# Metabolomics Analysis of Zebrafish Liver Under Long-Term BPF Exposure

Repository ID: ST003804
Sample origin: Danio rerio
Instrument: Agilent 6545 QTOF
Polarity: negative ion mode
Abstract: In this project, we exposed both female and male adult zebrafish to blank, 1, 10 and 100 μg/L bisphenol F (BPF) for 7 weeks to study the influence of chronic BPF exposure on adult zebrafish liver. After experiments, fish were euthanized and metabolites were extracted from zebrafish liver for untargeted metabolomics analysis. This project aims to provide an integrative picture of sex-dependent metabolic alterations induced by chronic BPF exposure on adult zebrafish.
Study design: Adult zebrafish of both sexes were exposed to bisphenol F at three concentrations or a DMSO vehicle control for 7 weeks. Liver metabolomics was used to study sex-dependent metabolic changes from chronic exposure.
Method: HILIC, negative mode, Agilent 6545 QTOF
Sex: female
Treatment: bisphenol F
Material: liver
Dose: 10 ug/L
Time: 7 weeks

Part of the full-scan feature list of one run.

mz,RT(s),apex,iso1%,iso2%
556.3,111,2.8e5,20,2
452.3,111,2.4e4,16,-
514.3,111,2.1e4,22,-
480.3,111,1.9e4,18,-
540.3,111,1.8e4,20,-
597.3,111,1.0e4,26,-
599.3,111,7.8e3,27,-
619.3,111,5.9e3,-,-
617.3,111,4.7e3,-,-
571.3,111,4.7e3,-,-
478.3,111,4.5e3,-,-
547.3,111,4.5e3,-,-
316.3,111,3.8e3,-,-
236.1,111,3.2e3,-,-
568.3,111,2.9e3,-,-
129.0,111,2.5e3,-,-
101.1,111,2.1e3,-,-
496.3,111,1.7e3,-,-
498.3,111,1.4e3,-,-
99.0,111,8.8e2,-,-
187.0,111,6.3e2,-,-
85.0,111,4.8e2,-,-
121.0,112,2.3e4,-,-
91.0,112,1.0e4,-,-
117.1,112,4.4e3,-,-
224.1,112,2.1e3,-,-
157.1,113,6.1e2,-,-
578.3,113,5.1e2,-,-
134.0,113,1.6e3,-,-
250.1,113,6.0e2,-,-
280.1,114,1.3e3,-,-
556.4,116,2.8e3,31,-
188.0,116,5.8e2,-,-
177.0,118,1.3e3,-,-
87.0,119,7.4e2,-,-
234.1,120,2.1e3,-,-
127.0,120,1.3e3,-,-
145.0,121,9.8e3,5,-
194.9,122,1.5e3,19,-
87.0,122,8.4e2,-,-
498.3,123,4.1e3,27,-
672.3,124,8.7e2,-,-
115.1,125,6.7e2,-,-
111.0,127,1.2e3,-,-
83.0,127,8.3e2,-,-
336.9,128,5.6e2,-,-
77.0,129,7.9e2,-,-
330.1,130,2.1e3,-,-
157.1,130,5.2e2,-,-
219.1,131,4.9e2,-,-
539.3,132,7.4e2,-,-
210.0,133,2.1e3,-,-
111.0,133,2.1e3,-,-
115.1,133,7.1e2,-,-
85.0,133,7.1e2,-,-
185.0,134,2.6e3,-,-
208.9,134,5.4e2,-,-
157.1,135,6.4e2,-,-
103.0,136,3.8e3,-,-
143.1,136,5.5e2,-,-
173.0,139,2.0e3,-,-
115.1,140,5.7e2,-,-
104.0,148,2.4e3,-,-
195.0,148,2.2e3,-,-
126.9,149,6.0e2,-,-
115.1,153,7.2e2,-,-
283.3,155,1.5e3,22,-
236.0,155,1.3e3,-,-
143.1,155,6.2e2,-,-
220.1,155,4.6e2,-,-
357.1,159,5.6e2,-,-
221.1,162,6.8e2,-,-
157.1,162,5.0e2,-,-
187.0,163,1.1e3,-,-
117.0,165,1.4e3,-,-
89.0,165,9.4e2,-,-
157.1,167,6.3e2,-,-
221.0,168,2.3e3,-,-
448.0,168,6.6e2,-,-
144.0,168,5.7e2,-,-
134.0,169,9.7e3,6,-
263.0,169,2.2e3,-,-
266.1,169,1.3e3,-,-
143.1,169,5.1e2,-,-
89.0,170,1.0e3,-,-
312.1,170,7.1e2,-,-
166.0,171,5.1e3,6,5
87.0,173,7.2e2,-,-
196.0,174,1.7e3,-,-
91.0,177,1.1e3,-,-
75.0,179,6.4e2,-,-
210.0,183,7.6e3,8,-
196.0,184,7.4e3,-,-
103.0,185,7.6e2,-,-
243.1,188,5.3e2,-,-
115.1,189,7.1e2,-,-
87.0,189,4.7e2,-,-
89.0,190,2.3e4,-,-
111.0,190,2.2e3,-,-
197.0,190,6.3e2,-,-
